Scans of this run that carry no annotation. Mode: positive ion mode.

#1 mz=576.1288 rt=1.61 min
Mass	RA
254.0338	100.00
415.0836	92.04
236.0244	77.20
397.0717	63.82
218.0131	48.44
192.0331	43.55
210.0422	41.04
272.0446	37.18
327.1013	31.32
345.1123	27.64
228.0550	24.40
105.0328	23.68
174.0247	20.34
371.0900	19.37
416.0797	15.93
398.0724	15.45
309.0929	14.55
180.0653	14.45
328.1056	12.02
255.0390	10.95
237.0273	9.70
353.0789	9.33
346.1162	9.05
219.0157	8.39
471.0411	7.95
358.0622	7.89
453.0287	7.57
510.0535	6.41
211.0487	6.26
417.0895	4.94
383.0800	3.82
433.0907	3.79
224.0310	3.75
134.0617	3.10
246.0647	3.03
376.0675	3.03

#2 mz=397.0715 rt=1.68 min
Mass	RA
192.0334	100.00
210.0437	92.43
228.0557	72.80
174.0236	57.42
254.0329	52.15
236.0233	36.21
144.0805	35.67
105.0335	26.76
218.0138	24.44
217.0943	13.34
211.0464	9.09
145.0835	8.51
196.0291	8.14
175.0260	7.25
345.1175	7.25
221.0818	5.94
178.9993	4.99
193.0410	4.94
291.9805	4.62
272.0407	4.52
327.1065	4.31
367.0130	4.26

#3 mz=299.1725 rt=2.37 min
Mass	RA
299.1711	100.00
154.0972	15.00
110.0978	12.73
213.1362	12.45
281.1587	10.38
87.0446	7.97
110.0718	7.68
129.0665	7.61
212.0689	7.32
176.0696	7.26
199.1133	7.11
297.1847	6.19
91.0508	5.98
255.1247	5.55
84.0808	5.40

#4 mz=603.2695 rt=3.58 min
Mass	RA
415.1636	100.00
263.0806	63.77
245.0697	40.43
416.1683	22.91
227.0594	22.63
264.0842	6.53
417.1693	5.12
433.1767	5.11
281.0899	3.62
228.0615	2.77
246.0731	2.73
419.1619	2.09

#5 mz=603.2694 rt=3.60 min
Mass	RA
415.1649	100.00
263.0804	70.70
245.0705	47.31
227.0600	34.72
416.1680	16.05
264.0843	8.09
419.1712	4.14
433.1741	3.99
281.0885	3.96
246.0752	3.39
417.1697	3.13
209.0511	2.85
124.0746	2.26
228.0626	2.20

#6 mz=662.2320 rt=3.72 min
Mass	RA
295.0972	100.00
267.1024	22.28
296.1004	18.97
313.1075	10.50
268.1055	3.85
249.0916	3.33
253.0867	3.08
285.1133	2.86
297.1031	2.56
314.1112	2.08

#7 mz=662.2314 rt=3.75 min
Mass	RA
295.0969	100.00
296.1012	19.48
267.1019	19.30
313.1072	8.95
268.1050	4.64
253.0861	3.04
249.0907	2.71
285.1140	2.32
314.1129	2.18
225.0908	2.04

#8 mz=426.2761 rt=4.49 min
Mass	RA
301.1898	100.00
426.2758	48.90
302.1936	36.55
118.0867	12.62
272.1525	11.29
228.1585	10.92
126.0910	10.20
144.1012	8.98
300.1806	7.81
312.2161	6.92
100.0754	6.66
352.2523	6.59
83.0837	6.49
237.1094	5.71
410.2883	5.44
124.1126	4.86
122.0956	4.59
410.2596	4.33
180.0985	4.26
213.1404	4.26
284.1845	4.26
264.1575	4.23
235.0898	3.90
373.0879	3.90
133.0658	3.84
109.0655	3.81
119.0865	3.77
137.0518	3.57
303.1783	3.57
411.3175	3.57
123.0780	3.21
314.1447	3.21
121.0640	3.18
362.2315	3.15
101.0603	3.12
123.0429	3.08

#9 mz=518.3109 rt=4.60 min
Mass	RA
518.3135	100.00
400.2462	10.94
123.0414	8.75
516.2979	6.42
515.2932	6.34
144.0820	6.25
138.0923	5.60
418.2616	5.34
253.1048	4.91
180.0788	4.82
475.3153	4.82
187.1114	4.57
184.0839	4.48
501.3189	4.31
112.0780	4.18
291.1901	4.18
84.0817	4.09
101.0588	4.09
244.1637	4.01
416.2355	3.84
499.2750	3.84
221.1175	3.79
163.1120	3.75
326.2303	3.75
159.1176	3.62
325.1159	3.62
428.2741	3.62
95.0847	3.49
121.1009	3.49
159.0679	3.45
310.1792	3.40
347.1885	3.40
279.1336	3.36
146.0928	3.32

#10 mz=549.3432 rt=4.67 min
Mass	RA
300.1829	100.00
299.1764	42.58
301.1870	21.20
425.2650	19.20
549.3451	16.55
426.2739	14.71
424.2609	9.63
547.3638	5.08
302.1922	2.84
227.1534	2.75
547.2798	2.69
351.1631	2.21
221.1172	2.08
276.1663	2.01

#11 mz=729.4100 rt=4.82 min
Mass	RA
499.2567	100.00
305.1301	50.63
500.2614	31.67
287.1189	18.19
269.1063	12.72
306.1316	7.95
323.1406	7.92
517.2666	5.11
351.2126	4.57
501.2667	4.54
275.1198	4.00
201.1255	3.17
726.4370	3.12
727.4736	2.76
446.2521	2.66
503.2434	2.58
137.0630	2.50
502.2685	2.37
375.1227	2.35
270.1127	2.27
481.2391	2.27
145.0690	2.24
93.0719	2.22
267.1195	2.19
726.3694	2.12
381.1971	2.09
417.2052	2.09
208.1063	2.06
416.1384	2.06
139.0761	2.01
502.1376	2.01

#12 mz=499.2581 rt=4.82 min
Mass	RA
305.1266	100.00
287.1186	67.77
269.1045	48.78
386.2651	18.09
306.1328	15.04
499.2574	11.83
404.2824	9.22
323.1348	6.57
368.2625	6.51
267.1223	6.40
270.1058	6.18
288.1236	4.82
251.1040	4.65
123.0439	4.57
109.1020	3.98
181.0809	3.98
119.0835	3.79
497.3054	3.79
145.1020	3.62
221.0852	3.48
136.0745	3.23
125.0983	3.17
231.0896	3.09
497.2576	3.09
257.1099	3.06
291.1086	3.03
295.1495	2.92
107.0523	2.87
159.1171	2.81
496.3625	2.78
497.3619	2.78
271.1070	2.76
239.0989	2.70
84.0812	2.67
325.1581	2.67
195.0986	2.59

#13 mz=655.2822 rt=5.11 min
Mass	RA
655.2755	100.00
293.2138	7.40
133.0636	7.28
279.1287	6.42
291.1976	6.18
653.3887	5.57
299.1312	5.51
315.1726	5.38
379.1900	5.26
109.0621	4.83
209.0784	4.83
337.1755	4.83
351.1758	4.77

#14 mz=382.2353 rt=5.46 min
Mass	RA
210.2222	100.00
228.2328	25.02
211.2245	11.02
98.9820	4.03
364.2210	3.59
308.1978	3.56
155.0075	3.31
81.0714	3.24
145.1001	3.24
151.1089	3.12
157.0986	3.09
119.0835	3.02
237.1092	2.93
98.0971	2.71
290.1835	2.52
159.1185	2.39

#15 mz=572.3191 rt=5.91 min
Mass	RA
569.2767	100.00
570.2766	46.19
488.2750	15.50
123.0422	10.56
122.0591	6.72
211.0916	4.98
489.2865	4.95
188.0986	4.76
497.2898	4.54
134.0608	4.50
137.0582	4.39
237.1116	4.28
195.0962	4.24
220.0358	4.21
123.0796	4.02
518.2951	3.40
251.1256	3.29
179.0659	3.25
510.2544	3.21
245.1143	3.14
541.2750	3.06
490.2872	2.99
181.0939	2.95
263.1283	2.95
569.3858	2.92
105.0684	2.88
451.6529	2.84
119.0857	2.81
553.3113	2.81

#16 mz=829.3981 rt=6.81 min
Mass	RA
829.4034	100.00
211.0990	3.16
89.0601	2.74

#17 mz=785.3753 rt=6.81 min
Mass	RA
785.3765	100.00
133.0871	9.38
749.4454	9.25
749.9606	7.48
337.2054	6.56
247.2034	6.17
193.0826	5.71
181.0840	5.58
291.1633	5.51
351.1096	5.18

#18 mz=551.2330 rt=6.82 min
Mass	RA
551.2347	100.00
507.2374	7.17
523.2267	7.13
211.0961	6.37
521.2545	5.80
523.2690	5.52
495.2625	5.29
524.2341	5.19
147.0808	5.10
493.2689	4.44
549.3514	4.34
257.1432	4.29
107.0831	4.20
307.1563	4.10
533.2529	3.92
135.0820	3.87
195.1006	3.87

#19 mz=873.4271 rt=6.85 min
Mass	RA
873.4216	100.00
133.0857	6.48
772.5027	5.62
123.0424	5.43
749.4481	5.10
367.1605	5.04
451.2224	5.04

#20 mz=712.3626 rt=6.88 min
Mass	RA
712.3638	100.00
661.3950	39.43
661.8953	38.65
662.3874	9.57
709.3568	6.19
137.0563	4.58
121.0652	4.54
710.4011	4.13
331.1763	3.94
709.8536	3.83
144.0787	3.79
397.2083	3.49
133.0875	3.15
662.3202	3.15
663.4224	3.11
295.1453	3.08
369.1759	3.08
181.0930	2.96
684.4065	2.93
269.1357	2.89

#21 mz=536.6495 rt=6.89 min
Mass	RA
536.6430	100.00
133.0867	29.07
534.6383	29.07
139.0755	24.11
351.1798	23.64
407.2027	22.55
193.0850	18.98
282.2838	17.41
123.0442	15.08
451.2433	14.62
399.3216	13.84
166.0929	13.37
165.0902	13.22
213.1094	12.60
353.2042	12.60
191.0718	11.97
151.0733	11.82

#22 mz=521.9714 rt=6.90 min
Mass	RA
521.9692	100.00
519.3264	33.54
519.9614	27.22
177.0942	22.68
247.2000	21.50
196.0860	20.92
179.1081	20.12
363.1871	19.73
520.3246	18.94
251.1305	17.95
149.0915	17.55
519.2682	17.17
365.1588	16.17
165.0906	15.79
189.0466	15.79
223.1562	15.79
339.1857	15.79
227.1211	15.19
212.0599	14.99

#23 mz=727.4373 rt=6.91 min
Mass	RA
727.4348	100.00
247.2085	3.94
133.0853	3.70
177.1126	3.24
683.4119	2.97
121.0627	2.73
144.0736	2.59
683.9083	2.48
89.0600	2.33
291.2318	2.29
165.0887	2.11
684.3953	1.91
166.0908	1.88
451.2488	1.76
237.1122	1.62
725.4117	1.45
210.1171	1.31
149.0984	1.23
147.0812	1.22
661.3984	1.22
495.2407	1.18
123.0432	1.15
80.0528	1.12
223.0965	1.06
724.9361	1.06
155.0978	1.02
222.1379	1.02
407.2160	1.01
725.9252	1.01
124.0805	0.97
323.1478	0.95

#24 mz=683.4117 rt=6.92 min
Mass	RA
683.4073	100.00
133.0871	5.83
89.0603	3.67
247.2040	2.65
639.3880	2.65
121.0672	2.61
177.1113	2.40
137.0549	2.17
640.3513	2.05
102.0692	1.94
681.4630	1.85
253.1053	1.76
124.0788	1.47
680.3834	1.38
680.9066	1.33
407.2206	1.32
323.1471	1.27
237.1129	1.24
295.1543	1.23
269.1569	1.20
291.2334	1.19
303.1472	1.19
681.3644	1.11
235.1288	1.10
297.0917	0.99
441.2432	0.99
451.2348	0.98

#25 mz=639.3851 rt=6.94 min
Mass	RA
639.3807	100.00
247.2073	5.18
133.0859	4.49
89.0611	4.36
177.1121	3.51
636.3724	3.12
595.3491	2.87
637.3810	2.72
637.4451	2.67
121.0638	2.43
237.1133	2.36
166.0947	2.34
197.0797	2.23
147.0771	2.14
596.3251	2.09
209.0780	1.93
636.4211	1.85
123.0803	1.82
259.1076	1.67
407.1978	1.65
451.2505	1.60
137.0980	1.53

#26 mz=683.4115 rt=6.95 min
Mass	RA
683.4074	100.00
681.4131	2.56
123.0409	2.44
680.9081	2.31
247.2059	2.23
133.0851	2.10
639.8768	2.03
681.3393	2.02
640.3657	1.85
199.0908	1.84
323.1450	1.77
221.1401	1.71
589.2156	1.61
680.4652	1.33
639.3915	1.26
177.1116	1.25
237.1088	1.25

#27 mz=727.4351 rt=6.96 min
Mass	RA
727.4397	100.00
133.0865	5.87
123.0418	4.91
724.4205	4.25
423.1957	3.46
437.1922	3.20
451.2319	3.17
725.4278	3.03
179.0686	3.00
111.0809	2.97
295.1451	2.94
385.1798	2.94
458.3304	2.87
495.2660	2.77
353.1885	2.74
121.0643	2.61
293.1809	2.54

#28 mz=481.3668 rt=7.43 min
Mass	RA
481.3676	100.00
237.1101	14.39
179.0652	11.54
295.1511	7.16
123.0422	6.96
291.1577	5.51
137.0961	5.44
97.0645	5.37
293.1379	5.11

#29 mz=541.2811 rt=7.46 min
Mass	RA
541.2822	100.00
340.3204	31.08
283.2649	8.94
341.3239	4.78
512.2437	4.78
284.2690	4.72
209.0762	4.61
102.0912	4.48
497.2948	4.33
235.1340	4.21
295.1514	4.06
538.2601	3.95
123.1160	3.65
539.2502	3.59
453.2199	3.44
250.1226	3.23
439.2129	3.20
539.3615	3.20
196.1012	3.17
205.0889	3.08
123.0425	2.90
295.1139	2.81
166.0983	2.69
207.0960	2.60
197.0775	2.54
366.3326	2.54
195.1013	2.51
479.2738	2.51
495.2159	2.51
309.1626	2.45
468.2411	2.30

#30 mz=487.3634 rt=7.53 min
Mass	RA
487.3620	100.00
485.3119	2.61
97.0639	2.37
165.0854	2.32
211.0971	2.29
121.0546	2.20

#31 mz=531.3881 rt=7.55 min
Mass	RA
531.3890	100.00
123.0420	9.78
251.1238	4.16
151.0741	4.06

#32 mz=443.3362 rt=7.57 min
Mass	RA
443.3346	100.00
193.0829	7.33
237.1082	6.20
164.0856	5.43
123.0420	5.23
197.0803	4.87
157.0134	4.41
441.2227	4.10

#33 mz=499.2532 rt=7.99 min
Mass	RA
497.2781	100.00
441.2181	30.69
137.0562	9.71
237.1088	8.59
209.0785	7.14
181.0833	6.39
311.1468	6.35
123.0405	4.44
337.2130	4.32
115.0777	4.15
497.3649	3.86
496.2846	3.45
165.0468	3.32
279.1528	3.28

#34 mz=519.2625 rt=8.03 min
Mass	RA
519.2636	100.00
493.2643	8.51
363.1733	7.30
449.2674	6.62
462.2406	5.54
463.2570	4.92
494.2621	4.66
237.1112	3.94
307.1105	3.88
492.2127	3.65
251.0501	3.62
251.1257	3.42
517.3792	3.36
478.2317	3.32
308.1162	3.26
179.0689	3.23
506.2407	3.16
419.2177	2.87
137.0605	2.80
193.0867	2.71

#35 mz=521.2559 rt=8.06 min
Mass	RA
521.2557	100.00
519.2584	10.94
493.2667	4.85
462.2418	3.48
449.2697	2.77
463.2440	1.91
434.2521	1.25
519.4086	0.95
492.2184	0.94
494.2643	0.93
235.1277	0.87
123.0410	0.87
433.1980	0.86
519.3217	0.79
209.0813	0.77
478.2341	0.77
419.2357	0.76
193.0850	0.75
168.0641	0.71
293.1358	0.70
450.2844	0.67
293.1739	0.65
461.2408	0.63
432.1990	0.62
506.2205	0.61
461.3665	0.60
448.2543	0.59
149.1350	0.56

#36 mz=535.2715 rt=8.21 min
Mass	RA
535.2709	100.00
476.2565	4.66
463.2911	4.03
477.2508	3.28
507.2794	2.73
506.2179	2.49
277.1415	1.84
235.1304	1.77
497.2794	1.72
520.2545	1.52
153.0939	1.28
123.0794	1.26
533.4195	1.15
219.0993	1.14
476.2203	1.11
447.1986	1.06
495.1889	1.06

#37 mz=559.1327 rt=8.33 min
Mass	RA
559.1302	100.00
357.0702	6.77
311.1521	6.65
181.0841	6.49
197.0796	6.20
195.1022	6.16
238.1183	5.92
123.0435	5.04
235.1303	4.63
301.2092	4.59
369.1897	4.51
237.1064	4.23
295.1519	3.83
302.2155	3.83
211.0957	3.71
367.2174	3.63
149.0921	3.55
111.0812	3.34
121.0658	3.34
277.1787	3.26
543.4058	3.14

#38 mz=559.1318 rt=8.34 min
Mass	RA
559.1323	100.00
123.0416	8.42
209.0819	7.35
177.0900	6.93
197.0779	6.38
223.0971	5.67
237.1167	4.86
195.1007	4.57
139.0756	4.53
309.1612	4.44
357.0692	4.27
181.0821	4.23
251.1256	4.06
267.1237	4.02
295.1471	3.97
184.8826	3.72
193.0795	3.51
359.0848	3.38
163.0764	3.21

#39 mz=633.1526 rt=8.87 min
Mass	RA
633.1508	100.00
123.0412	10.39
197.0804	6.21
137.0555	5.82
255.1215	5.35
325.1628	4.77
271.1147	4.57
631.3136	4.41
181.0806	4.38
329.1509	4.26
363.1820	4.22
631.4255	4.06
356.0752	3.87
357.0681	3.67
211.0940	3.56
385.1758	3.52
209.0781	3.48
295.1457	3.44
244.1048	3.24
207.1393	3.16
205.0449	3.12
251.1258	3.12
139.0739	3.09
359.0291	3.09

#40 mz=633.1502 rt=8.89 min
Mass	RA
633.1509	100.00
123.0388	5.05
237.1122	5.05
181.0828	4.93
235.1290	4.41
357.0685	4.12
301.0568	3.46
631.3170	3.39
255.1194	2.89
165.0509	2.82
226.9596	2.80
355.0795	2.46
323.1476	2.42
223.0637	2.39
226.0626	2.20
209.0822	2.16
319.1166	2.16
184.8878	2.13
299.0655	2.13
630.3217	2.06
251.1209	2.04
358.0702	2.01
291.1559	1.97
287.0082	1.94
205.0546	1.90
224.1013	1.90
295.1537	1.90
305.1041	1.90
223.1249	1.87
195.0976	1.85
251.0941	1.85
279.1173	1.82

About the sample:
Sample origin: Ceratotherium simum simum
Instrument: maXis
Preparation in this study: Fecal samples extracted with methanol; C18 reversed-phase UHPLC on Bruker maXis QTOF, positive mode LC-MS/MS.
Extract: methanol
Material: feces
Method: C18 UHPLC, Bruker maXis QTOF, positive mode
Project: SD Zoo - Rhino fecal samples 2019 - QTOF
